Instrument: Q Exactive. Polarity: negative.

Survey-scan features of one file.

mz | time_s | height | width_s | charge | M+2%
272.922 | 1122 | 1.2e6 | 6 | - | -
82.975 | 1127 | 8.8e5 | 10 | - | -
94.981 | 1135 | 1.9e6 | 55 | - | -
116.929 | 1141 | 2.3e6 | 23 | - | -
178.934 | 1141 | 1.1e6 | 6 | - | -
456.835 | 1141 | 7.1e5 | 11 | 1 | 6
310.878 | 1143 | 2.4e6 | 12 | 1 | 6
350.871 | 1143 | 1.6e6 | 12 | 1 | 7
416.843 | 1143 | 1.5e6 | 9 | 1 | 7
244.906 | 1144 | 3.5e6 | 12 | 1 | 7
138.942 | 1144 | 1.9e6 | 9 | - | -
160.950 | 1144 | 7.1e5 | 6 | - | -
139.976 | 1144 | 6.2e5 | 6 | - | -
204.914 | 1147 | 5.3e6 | 15 | 1 | 7
366.845 | 1147 | 7.3e5 | 11 | 1 | 14
175.025 | 1149 | 2.0e6 | 6 | - | -
326.852 | 1149 | 1.3e6 | 11 | 1 | 14
138.942 | 1151 | 2.9e6 | 12 | 1 | 7
182.932 | 1151 | 2.0e6 | 24 | - | -
160.950 | 1151 | 2.0e6 | 6 | - | -
139.976 | 1151 | 1.6e6 | 6 | - | -
260.880 | 1152 | 2.1e6 | 15 | 1 | 14
342.826 | 1154 | 1.2e6 | 12 | 1 | 21
220.888 | 1158 | 5.9e6 | 20 | - | -
236.862 | 1158 | 5.5e6 | 22 | - | -
95.986 | 1158 | 2.6e6 | 14 | - | -
276.854 | 1158 | 2.3e6 | 18 | - | -
358.800 | 1158 | 1.2e6 | 21 | - | -
238.860 | 1158 | 1.2e6 | 23 | - | -
222.886 | 1158 | 9.0e5 | 19 | - | -
72.970 | 1160 | 2.4e6 | 21 | - | -
118.958 | 1160 | 6.5e5 | 32 | - | -
116.960 | 1163 | 8.4e6 | 34 | - | -
175.025 | 1163 | 1.6e6 | 6 | 1 | -
244.906 | 1163 | 1.5e6 | 3 | - | -
162.960 | 1163 | 1.3e6 | 6 | - | -
178.934 | 1163 | 1.2e6 | 6 | - | -
326.852 | 1163 | 1.0e6 | 3 | 1 | 14
310.878 | 1163 | 6.2e5 | 3 | - | -
198.906 | 1164 | 2.2e6 | 25 | - | -
154.916 | 1164 | 1.6e6 | 25 | - | -
292.828 | 1164 | 1.2e6 | 22 | - | -
